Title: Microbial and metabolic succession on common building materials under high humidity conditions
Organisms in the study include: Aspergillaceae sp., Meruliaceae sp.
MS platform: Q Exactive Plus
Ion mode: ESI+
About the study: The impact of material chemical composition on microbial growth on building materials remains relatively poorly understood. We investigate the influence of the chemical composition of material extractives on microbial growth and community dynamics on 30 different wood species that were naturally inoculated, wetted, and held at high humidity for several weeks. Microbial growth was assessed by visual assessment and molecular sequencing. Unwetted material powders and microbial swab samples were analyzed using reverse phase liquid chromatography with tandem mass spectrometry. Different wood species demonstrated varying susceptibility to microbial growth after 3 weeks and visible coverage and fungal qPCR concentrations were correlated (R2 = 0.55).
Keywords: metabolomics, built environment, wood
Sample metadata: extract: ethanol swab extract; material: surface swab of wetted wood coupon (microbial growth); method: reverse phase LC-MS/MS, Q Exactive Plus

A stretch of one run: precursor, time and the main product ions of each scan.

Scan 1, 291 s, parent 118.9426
{"x": [56.9424,56.9648,60.9865,61.0075,72.0808,72.9370,75.0260,76.0254,77.0228,88.0041,91.0541,92.0524,102.0130,115.9640], "int": [4.2,4.6,2.8,2.9,2.7,3.6,10.4,3.1,4.0,8.7,100.0,2.5,4.3,13.7]}

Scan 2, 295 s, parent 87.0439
{"x": [56.9650,61.0073,69.0333,70.0125,70.0651,70.9803,72.9370,87.0439], "int": [100.0,5.7,4.7,10.1,37.4,3.0,2.6,80.2]}

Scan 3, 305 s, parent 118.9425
{"x": [56.9423,58.0652,72.9368,74.9526,75.0259,76.0253,77.0049,77.0227,90.9474,91.0541,92.0575,102.0129,115.9637,118.9427], "int": [9.8,3.5,7.6,3.0,11.0,2.6,3.1,3.7,3.2,100.0,3.2,3.8,9.2,7.3]}

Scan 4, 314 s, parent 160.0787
{"x": [55.9346,56.9424,72.9370,75.0259,92.0525,96.9608,97.9686,113.9635,118.0317,127.9790,128.9509,133.0646,136.0425,141.9583], "int": [3.5,8.2,14.2,13.0,9.5,3.4,23.0,100.0,18.1,5.1,3.4,9.9,3.2,10.8]}

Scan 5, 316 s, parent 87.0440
{"x": [56.9650,61.0073,69.0331,70.0124,70.0651,72.9370,76.9274,87.0440], "int": [100.0,6.5,4.1,5.5,40.7,3.4,2.9,66.1]}

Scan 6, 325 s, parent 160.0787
{"x": [55.9346,56.9425,72.9370,74.0418,75.0260,92.0525,97.9687,113.9636,114.9655,118.0318,127.9794,133.0647,136.0424,141.9585], "int": [3.1,7.1,16.1,2.6,13.6,9.9,23.5,100.0,2.4,19.7,5.3,9.0,4.1,10.1]}

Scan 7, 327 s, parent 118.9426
{"x": [56.9423,56.9649,58.0652,72.9370,75.0259,76.0255,77.0228,88.0042,90.9481,91.0541,92.0574,102.0129,115.9640,118.9428], "int": [4.8,4.5,3.4,4.6,11.4,3.3,4.0,3.1,4.3,100.0,4.5,9.3,12.4,4.2]}

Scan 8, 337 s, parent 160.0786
{"x": [55.9344,56.9425,72.9370,75.0260,92.0525,97.9686,113.9635,117.0698,118.0317,127.9793,128.9505,133.0646,136.0426,141.9583], "int": [3.3,7.2,14.6,16.4,13.6,23.2,100.0,2.8,25.7,5.0,2.8,13.8,4.1,9.9]}

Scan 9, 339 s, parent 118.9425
{"x": [56.9425,56.9650,58.0652,70.0126,72.0808,72.9370,75.0260,77.0227,78.9985,90.9474,91.0540,102.0129,115.9640,118.9431], "int": [5.5,3.9,3.9,2.8,2.2,9.0,10.6,4.2,2.8,2.3,100.0,7.4,7.7,2.5]}

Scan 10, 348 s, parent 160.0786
{"x": [55.9346,56.9424,72.9370,75.0260,90.9476,92.0524,96.9610,97.9686,113.9635,114.9643,118.0316,127.9790,133.0646,141.9584], "int": [3.2,8.8,15.1,11.7,2.6,9.5,3.1,23.3,100.0,2.6,17.9,4.5,8.6,10.6]}

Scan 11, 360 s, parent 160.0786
{"x": [55.9347,56.9424,72.9370,74.0418,75.0259,92.0523,96.9608,97.9686,113.9634,118.0316,127.9792,133.0644,136.0419,141.9584], "int": [3.5,6.9,12.9,3.2,15.9,14.2,3.9,22.4,100.0,25.1,5.3,11.4,4.8,10.4]}

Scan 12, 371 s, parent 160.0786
{"x": [55.9345,56.9424,72.9370,74.0419,75.0259,92.0524,96.9606,97.9685,113.9634,118.0316,127.9792,133.0643,136.0422,141.9584], "int": [3.5,8.6,15.6,3.2,17.6,12.4,4.1,27.1,100.0,24.4,5.5,9.5,3.6,10.7]}

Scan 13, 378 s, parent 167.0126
{"x": [73.0646,84.9595,105.0333,105.9628,107.0855,108.9613,111.0204,124.9559,125.9641,125.9860,126.9718,142.9668,149.0234,149.0448], "int": [12.5,100.0,4.3,12.7,3.8,3.9,7.5,7.2,3.9,3.7,5.7,6.1,7.4,7.4]}

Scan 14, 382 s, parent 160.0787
{"x": [55.9346,56.9424,72.9370,74.0418,75.0260,92.0524,96.9609,97.9686,113.9635,118.0316,127.9792,133.0647,136.0422,141.9584], "int": [3.5,9.2,15.5,3.3,16.2,11.7,3.1,22.6,100.0,24.0,5.9,8.6,4.9,11.2]}

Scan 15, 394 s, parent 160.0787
{"x": [55.9346,56.9424,72.9370,74.0418,75.0259,92.0525,96.9607,97.9686,113.9635,118.0316,127.9788,133.0645,136.0423,141.9584], "int": [3.5,7.4,14.1,3.9,21.0,17.9,2.6,20.2,100.0,29.9,6.0,13.2,5.1,11.3]}

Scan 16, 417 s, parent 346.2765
{"x": [66.9531,75.0259,76.0254,89.0414,93.0363,117.0728,139.0402,181.0490,188.2265,213.1460,230.2111,286.2188,287.2229,304.2296], "int": [1.4,100.0,1.7,3.3,8.1,16.1,1.8,2.1,2.1,2.0,4.0,60.7,2.4,27.1]}

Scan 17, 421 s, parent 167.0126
{"x": [59.0491,73.0646,84.9595,105.9627,107.0852,108.9611,111.0202,121.1010,124.9559,125.9860,126.9716,142.9669,149.0235,149.0448], "int": [3.6,13.3,100.0,11.1,4.1,3.7,6.5,3.6,7.1,4.9,4.7,7.2,6.0,4.4]}

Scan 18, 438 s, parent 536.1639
{"x": [58.0700,149.0446,164.8728,211.7521,246.0372,247.0379,281.0500,298.0225,299.0598,336.1046,350.8518,354.3256,400.4232,422.3519], "int": [6.9,16.1,8.4,8.6,100.0,9.2,27.8,7.6,17.4,8.5,7.3,7.4,7.7,7.6]}

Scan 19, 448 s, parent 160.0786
{"x": [56.9422,72.9370,74.0420,75.0260,92.0525,93.0363,97.9686,113.9635,117.0709,118.0317,119.0317,133.0645,136.0421,141.9587], "int": [5.9,12.9,14.6,63.2,58.4,5.3,20.2,80.2,5.2,100.0,5.5,18.7,20.2,9.0]}

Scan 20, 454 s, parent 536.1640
{"x": [82.9822,102.9164,149.0454,202.2462,246.0369,246.0602,281.0520,290.1859,292.7694,357.9566,373.2682], "int": [2.3,2.4,14.9,2.7,100.0,4.8,16.6,3.3,3.1,3.5,3.2]}

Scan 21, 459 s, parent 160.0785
{"x": [72.9370,74.0419,75.0260,92.0524,93.0365,97.9686,113.9635,117.0710,118.0317,119.0314,133.0646,136.0422,141.9585,160.0789], "int": [12.3,12.6,72.2,54.8,5.9,14.7,69.4,2.5,100.0,5.0,16.8,18.6,7.4,4.2]}

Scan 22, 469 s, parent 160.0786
{"x": [56.9422,72.9371,74.0420,75.0260,92.0525,93.0365,97.9688,113.9635,117.0718,117.9592,118.0317,133.0646,136.0423,141.9589], "int": [5.9,10.8,12.2,73.9,52.3,4.3,15.3,66.5,4.7,4.7,100.0,14.3,13.8,6.6]}

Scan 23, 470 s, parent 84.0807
{"x": [55.0543,84.0805], "int": [40.7,100.0]}

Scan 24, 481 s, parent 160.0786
{"x": [55.9345,56.9425,72.9370,74.0418,75.0260,92.0524,97.9686,113.9635,117.9596,118.0317,127.9792,133.0645,136.0422,141.9583], "int": [5.3,6.0,13.3,11.8,67.7,50.2,18.3,81.6,5.7,100.0,5.4,17.7,16.9,7.4]}

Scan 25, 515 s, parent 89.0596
{"x": [56.9649,61.0287,70.0651,72.0444,72.0806,89.0595], "int": [29.1,100.0,90.6,95.6,61.6,47.0]}

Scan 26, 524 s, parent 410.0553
{"x": [123.0439,166.1328,205.9662,217.9891,220.9062,221.9604,223.9760,237.9556,246.9540,246.9922,299.0002,300.0079,328.0014,329.0090], "int": [10.8,2.6,2.8,4.1,2.6,3.3,34.7,4.7,2.7,100.0,8.7,14.8,62.6,2.7]}

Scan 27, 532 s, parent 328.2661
{"x": [75.0259,79.9895,80.0816,80.0866,88.0729,98.9840,137.0600,159.8111,175.0391], "int": [49.6,3.5,3.7,4.1,3.9,100.0,10.3,4.6,16.4]}

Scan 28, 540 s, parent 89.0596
{"x": [61.0286,70.0651,72.0442,72.0806], "int": [29.9,82.6,100.0,38.5]}

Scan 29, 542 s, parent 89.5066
{"x": [56.9650,61.0284,72.0443,72.0806], "int": [100.0,40.9,68.8,65.6]}

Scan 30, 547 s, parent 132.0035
{"x": [72.9370,73.0648,75.0260,78.9988,79.9965,83.9966,84.9942,87.0440,88.0040,89.0019,98.9613,113.9636,115.9639,117.9594], "int": [21.0,9.1,9.8,30.6,18.7,5.6,5.3,2.9,41.8,23.0,8.5,18.1,100.0,40.9]}

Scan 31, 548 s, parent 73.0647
{"x": [66.6114,73.0646], "int": [14.4,100.0]}

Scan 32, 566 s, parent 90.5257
{"x": [56.9650,65.0383,72.0807,84.1004], "int": [94.1,24.9,100.0,10.6]}

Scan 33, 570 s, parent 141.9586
{"x": [55.0544,56.9650,60.0444,61.0074,70.0125,77.0200,79.0177,83.0853,86.0253,88.0229,95.0854,97.1009,100.9566,102.0127], "int": [3.3,8.5,4.6,77.2,100.0,4.8,36.3,3.6,3.6,3.1,3.9,3.4,3.9,4.0]}

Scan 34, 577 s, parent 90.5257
{"x": [55.0542,56.9647,65.0385,72.0806], "int": [15.9,100.0,19.8,98.1]}

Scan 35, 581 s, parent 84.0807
{"x": [80.0370,84.0806], "int": [18.3,100.0]}

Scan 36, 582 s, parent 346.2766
{"x": [60.9814,75.0260,89.0414,93.0366,117.0729,137.0599,165.8330,193.1586,211.0756,230.2113,242.2304,286.2190,287.2225,304.2296], "int": [1.8,100.0,2.2,9.4,15.8,2.5,2.1,4.2,8.1,4.4,3.9,61.0,3.8,25.0]}

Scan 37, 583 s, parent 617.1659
{"x": [64.0975,100.1352,104.0737,113.1283,123.0436,137.0060,137.0578,147.0442,165.0540,301.0694,313.0687,325.0699,343.0779], "int": [5.6,5.3,5.5,6.2,55.9,6.8,6.5,10.3,9.0,12.3,100.0,30.0,11.5]}

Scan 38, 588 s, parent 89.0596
{"x": [70.0649,72.0441,72.0807], "int": [84.5,100.0,40.1]}

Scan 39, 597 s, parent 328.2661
{"x": [63.0138,74.9966,75.0260,93.0364,97.9398,98.9841,117.0728,140.1084,163.0352,233.2858,286.2193,289.1167], "int": [3.2,4.1,100.0,4.4,3.3,88.9,15.2,3.7,3.1,3.4,14.8,3.8]}

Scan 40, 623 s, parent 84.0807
{"x": [56.0496,84.0806], "int": [41.0,100.0]}

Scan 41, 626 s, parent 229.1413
{"x": [57.0005,67.0543,79.9135,83.0853,83.9390,91.1209,95.0855,101.9645,103.9295,107.0859,109.1009,145.9536,189.0199,229.1402], "int": [6.3,6.9,7.3,7.6,6.5,6.1,14.6,10.2,6.4,6.3,12.2,8.6,7.9,100.0]}

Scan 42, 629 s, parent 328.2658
{"x": [75.0260,76.0254,89.0415,93.0366,98.9840,117.0729,242.2299,247.0424,265.0521,286.2192,287.2222,304.2293], "int": [100.0,2.7,3.5,8.5,30.9,12.3,2.9,1.5,3.0,18.8,3.9,6.6]}

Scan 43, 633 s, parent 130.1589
{"x": [68.9935,72.9370,73.0648,77.9987,82.9964,85.0066,87.0039,89.0596,111.9682,112.9666,113.9635,114.9663,127.9792,130.1590], "int": [3.9,5.6,1.2,12.7,2.6,1.4,8.8,4.4,4.6,11.9,100.0,2.1,8.0,3.6]}

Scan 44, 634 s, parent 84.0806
{"x": [56.0496,84.0806], "int": [100.0,85.8]}

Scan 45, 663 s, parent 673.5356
{"x": [60.9901,74.9034,75.0260,80.0374,93.0362,117.0727,286.2189,303.7640,304.2298,320.1164,328.2672,375.4335,405.4028,468.2772], "int": [1.9,2.3,100.0,2.5,3.9,27.1,17.5,2.5,5.0,2.7,9.8,2.3,2.7,2.5]}

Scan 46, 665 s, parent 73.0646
{"x": [61.1671,73.0645], "int": [15.6,100.0]}

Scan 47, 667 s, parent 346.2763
{"x": [75.0259,76.0255,89.0416,93.0365,117.0728,230.2111,242.2294,260.2404,286.2190,287.2216,304.2295,305.2314,318.2445], "int": [100.0,2.4,3.3,6.0,14.6,3.8,5.5,2.1,62.3,7.2,19.7,2.4,1.3]}

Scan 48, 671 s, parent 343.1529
{"x": [75.0260,93.0364,101.0230,105.0334,106.0365,117.0727,155.8004,163.0751,164.0789,172.1526,240.2135,258.2237,301.1411,318.0002], "int": [49.4,3.3,2.2,92.6,2.7,2.4,2.3,100.0,4.2,2.1,3.3,2.8,9.8,2.5]}

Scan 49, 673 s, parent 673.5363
{"x": [75.0260,76.0253,89.0415,93.0366,116.0534,117.0728,149.0444,251.2772,251.7584,285.9635,286.2190,304.2283,328.2663,515.4921], "int": [100.0,2.8,2.3,2.8,1.3,34.4,1.4,1.5,1.3,1.4,20.2,10.4,9.8,1.5]}

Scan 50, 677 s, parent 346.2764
{"x": [57.0700,75.0259,76.0254,89.0416,93.0365,117.0728,230.2111,242.2293,260.2402,286.2189,287.2216,304.2295,305.2318,318.2434], "int": [1.1,100.0,2.2,2.4,5.6,14.5,3.9,5.7,2.1,62.8,6.0,18.0,1.7,1.2]}

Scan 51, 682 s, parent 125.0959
{"x": [111.0203], "int": [100.0]}

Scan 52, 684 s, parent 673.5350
{"x": [60.9053,75.0260,76.0255,89.0415,93.0363,107.0445,107.0518,117.0728,286.2195,297.2049,304.2308,328.2664,360.2396], "int": [1.0,100.0,1.4,1.6,5.3,1.2,1.3,33.6,19.2,1.2,10.7,8.3,1.7]}

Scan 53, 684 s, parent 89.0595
{"x": [70.0649,71.0688,72.0443,72.0807], "int": [85.5,15.1,100.0,25.9]}

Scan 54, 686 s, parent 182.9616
{"x": [69.0446,75.0259,93.0367,99.9689,103.9554,104.1067,114.9558,117.9794,121.1003,143.0633,144.9814,167.0995,168.1032,169.0785], "int": [31.1,32.9,1.9,8.7,10.2,1.8,2.3,6.7,1.8,73.9,2.0,100.0,2.8,12.1]}

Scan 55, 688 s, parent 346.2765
{"x": [75.0259,76.0254,89.0415,93.0365,116.0523,117.0728,230.2110,242.2295,260.2397,286.2190,287.2215,304.2295,305.2320,318.2438], "int": [100.0,2.6,3.3,7.1,1.1,14.6,4.0,5.4,2.1,58.0,7.4,20.7,2.5,1.1]}

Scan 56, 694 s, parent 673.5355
{"x": [75.0260,76.0255,89.0415,93.0363,117.0729,137.0612,286.2191,286.2479,304.2293,328.2661,360.2350,367.2454], "int": [100.0,1.0,1.9,7.3,35.5,1.0,22.7,1.4,10.0,9.4,1.3,1.1]}

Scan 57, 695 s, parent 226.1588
{"x": [92.0008,98.9614,99.9690,114.9560,115.9638,117.9797,143.9587,186.2220,189.9974,198.1865,216.8076,226.1590], "int": [2.4,6.6,33.0,6.8,3.0,17.5,24.0,27.1,3.0,2.9,3.0,100.0]}

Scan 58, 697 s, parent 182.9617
{"x": [69.0447,75.0260,93.0366,98.9614,99.9690,102.9543,103.9555,111.0915,121.9662,143.0635,144.0644,167.0997,168.1030,169.0789], "int": [30.9,32.3,2.0,2.6,5.8,1.5,7.6,1.9,1.8,66.4,1.5,100.0,1.7,10.1]}

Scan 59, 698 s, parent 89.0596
{"x": [70.0649,72.0442,72.0805], "int": [98.8,91.1,100.0]}

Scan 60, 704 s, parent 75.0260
{"x": [55.1252,58.0653,61.3601], "int": [49.0,100.0,67.9]}

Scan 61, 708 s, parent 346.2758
{"x": [57.0701,75.0259,76.0255,89.0415,93.0365,117.0728,230.2109,242.2294,260.2400,286.2190,287.2213,304.2295,305.2314,318.2454], "int": [1.3,100.0,2.5,2.4,6.2,14.7,3.8,4.8,2.4,62.3,6.3,18.6,1.6,1.1]}

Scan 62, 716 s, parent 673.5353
{"x": [75.0260,76.0253,89.0416,93.0366,117.0728,286.2187,304.2306,328.2652,360.2375], "int": [100.0,2.0,2.8,5.7,30.8,19.1,8.6,9.5,1.0]}

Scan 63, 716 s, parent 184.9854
{"x": [69.0447,75.0260,99.9691,103.9557,143.0633,143.9594,167.0996,168.1021,169.0791], "int": [24.6,29.5,7.1,3.2,78.9,1.7,100.0,2.1,8.7]}

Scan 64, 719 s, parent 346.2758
{"x": [71.0854,75.0259,76.0255,76.0294,89.0415,93.0365,117.0728,230.2110,242.2292,260.2397,286.2189,287.2215,304.2295,305.2320], "int": [1.0,100.0,3.1,1.1,2.6,6.0,13.7,4.1,4.7,1.8,61.0,9.2,16.7,2.5]}

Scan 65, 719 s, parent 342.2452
{"x": [75.0260,81.9992,94.9258,117.0728,136.9470,178.8716,301.1416,308.8575], "int": [100.0,5.7,4.9,12.5,5.5,6.1,42.4,6.7]}

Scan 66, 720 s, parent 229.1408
{"x": [64.9018,96.9506,187.2250,229.1409], "int": [3.1,3.0,17.1,100.0]}

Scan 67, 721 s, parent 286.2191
{"x": [75.0261,87.0680,93.0366,242.2299,286.2192], "int": [100.0,4.5,7.7,37.5,72.1]}

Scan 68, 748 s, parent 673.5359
{"x": [75.0259,76.0254,76.0293,89.0414,93.0363,117.0727,218.1768,286.2185,287.2204,304.2296,328.2628,594.4232,612.5368], "int": [100.0,1.5,1.4,2.1,5.8,27.9,1.2,20.9,1.1,10.4,6.5,1.0,1.1]}

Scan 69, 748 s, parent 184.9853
{"x": [69.0447,75.0259,93.0367,103.9554,117.9797,121.9660,143.0632,144.0659,167.0995,168.1010,169.0787], "int": [18.1,26.4,2.0,1.8,1.5,1.1,64.9,1.2,100.0,2.0,8.9]}

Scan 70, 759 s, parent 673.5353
{"x": [75.0260,76.0255,89.0414,93.0366,117.0728,286.2195,287.2221,304.2295,328.2667,396.9006], "int": [100.0,1.2,2.1,6.8,32.3,19.6,1.2,8.3,9.2,1.0]}

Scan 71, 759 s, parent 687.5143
{"x": [75.0260,76.0256,93.0365,117.0729,226.1810,286.2203,296.3596,300.1998,304.2306,328.2672,383.2275,391.4500,496.2810,617.1943], "int": [100.0,2.7,4.0,34.5,2.8,14.9,2.6,4.0,3.9,5.0,2.6,2.8,2.8,2.8]}

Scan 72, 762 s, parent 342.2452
{"x": [73.0710,75.0259,78.9766,93.0362,117.0726,241.7233,256.2069,301.1397], "int": [5.3,100.0,5.9,7.0,10.2,6.8,7.3,50.1]}

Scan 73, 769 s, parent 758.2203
{"x": [73.0467,149.0445,167.0554,221.0841,225.0417,281.0506,282.0524,285.0096,299.0602,326.9638,341.0172,344.9749,355.0704,359.0279], "int": [49.3,75.3,6.7,43.8,23.7,100.0,18.4,11.3,48.2,5.2,35.9,11.3,5.9,17.0]}

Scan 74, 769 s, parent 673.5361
{"x": [75.0260,76.0254,93.0361,117.0728,127.9497,286.2190,304.2296,328.2678,329.2673], "int": [100.0,1.2,5.7,27.8,1.2,17.6,7.6,10.7,1.5]}

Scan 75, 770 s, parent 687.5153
{"x": [75.0260,117.0728,226.1802,286.2193,395.2638,463.9739], "int": [100.0,32.8,6.6,11.5,3.3,3.4]}

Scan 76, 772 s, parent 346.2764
{"x": [75.0260,76.0255,89.0414,93.0365,107.0520,117.0728,230.2111,242.2292,260.2395,286.2189,287.2227,304.2298,305.2309], "int": [100.0,1.2,3.1,8.1,1.3,14.5,3.6,5.7,2.6,57.1,4.1,27.4,2.8]}

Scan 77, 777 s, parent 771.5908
{"x": [75.0259,149.0447,163.0771,167.0544,178.9525,274.9172,286.2197,304.2289,328.2655,360.2369,361.2388,367.6910,525.9376,758.5627], "int": [7.8,47.1,1.8,3.2,2.4,2.0,7.9,2.2,15.3,100.0,14.6,2.1,2.2,2.6]}

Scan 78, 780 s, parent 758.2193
{"x": [73.0467,149.0447,167.0553,221.0840,225.0426,239.0947,281.0506,282.0514,285.0094,299.0613,341.0168,344.9744,355.0692,359.0276], "int": [57.7,79.7,9.1,58.2,26.3,12.1,100.0,9.1,11.8,53.5,37.2,14.2,15.7,22.3]}

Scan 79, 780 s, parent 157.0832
{"x": [102.0907,115.9642,125.0792,138.9339,157.0833], "int": [2.9,3.8,3.2,3.1,100.0]}

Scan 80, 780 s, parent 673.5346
{"x": [75.0259,76.0254,89.0415,93.0365,117.0728,286.2191,287.2226,304.2289,328.2656], "int": [100.0,1.1,1.9,5.5,28.6,20.3,2.5,8.2,9.0]}

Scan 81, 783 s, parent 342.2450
{"x": [64.0460,75.0260,93.0366,95.9939,117.0729,181.1588,226.1790,245.0780,301.1409], "int": [3.0,100.0,7.0,3.6,21.3,3.7,5.6,4.2,50.0]}

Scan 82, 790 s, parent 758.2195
{"x": [73.0467,149.0447,167.0555,221.0840,225.0424,239.0943,281.0505,282.0515,285.0088,299.0612,341.0167,344.9750,355.0688,359.0271], "int": [54.1,78.9,9.9,49.7,24.0,10.2,100.0,10.0,13.3,49.7,33.3,13.7,12.1,19.7]}

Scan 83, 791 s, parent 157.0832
{"x": [57.9034,69.9858,87.1207,115.9635,157.0833], "int": [1.3,1.6,1.4,2.4,100.0]}

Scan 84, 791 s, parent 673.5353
{"x": [75.0260,76.0253,89.0415,93.0365,117.0728,286.2196,304.2296,328.2646,454.7688], "int": [100.0,1.5,1.8,8.2,31.1,20.4,7.9,8.3,1.1]}

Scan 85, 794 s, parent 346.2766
{"x": [75.0260,76.0255,89.0414,93.0362,117.0728,230.2107,242.2293,260.2400,286.2193,287.2214,304.2293,305.2341], "int": [100.0,1.8,2.3,5.6,14.6,3.3,5.6,1.5,62.7,4.9,29.1,2.0]}

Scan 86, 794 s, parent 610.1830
{"x": [73.0467,91.0572,149.0448,191.2288,221.0839,225.0426,239.0959,268.9773,281.0511,285.0091,299.0618,341.8013,355.0682,356.0695], "int": [100.0,9.7,38.8,4.7,80.0,5.1,9.7,32.6,45.6,74.5,17.7,4.9,71.3,6.5]}

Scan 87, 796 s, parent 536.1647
{"x": [73.0467,149.0449,167.0558,221.0846,223.0631,225.0436,281.0508,282.0515,299.0615,299.8672,300.0635,326.9643,341.0174,344.9768], "int": [18.1,52.8,4.7,13.4,12.5,3.1,100.0,9.5,46.2,2.9,3.1,8.9,4.0,9.8]}

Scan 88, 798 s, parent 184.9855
{"x": [69.0448,75.0260,97.1250,99.9686,143.0635,165.1666,167.0997,168.1028,169.0791], "int": [25.8,23.7,2.2,2.5,77.0,2.0,100.0,4.3,11.4]}

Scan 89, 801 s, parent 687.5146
{"x": [51.9272,67.9369,75.0260,93.0366,117.0728,238.1980,286.2210,304.2297,471.1452,628.9528], "int": [2.3,2.3,100.0,3.4,27.1,3.6,19.5,5.3,3.2,3.3]}

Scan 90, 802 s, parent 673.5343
{"x": [75.0260,76.0255,89.0416,93.0365,117.0729,286.2193,287.2234,304.2302,328.2669,652.4051], "int": [100.0,1.2,1.9,6.6,29.2,23.4,1.3,8.9,8.6,1.1]}

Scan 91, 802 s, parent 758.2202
{"x": [73.0467,149.0447,167.0551,221.0840,225.0427,239.0943,281.0506,282.0511,285.0093,299.0612,341.0167,344.9753,355.0688,359.0275], "int": [55.3,81.6,9.2,50.4,24.3,11.7,100.0,13.5,12.1,49.1,33.9,12.5,12.2,21.0]}
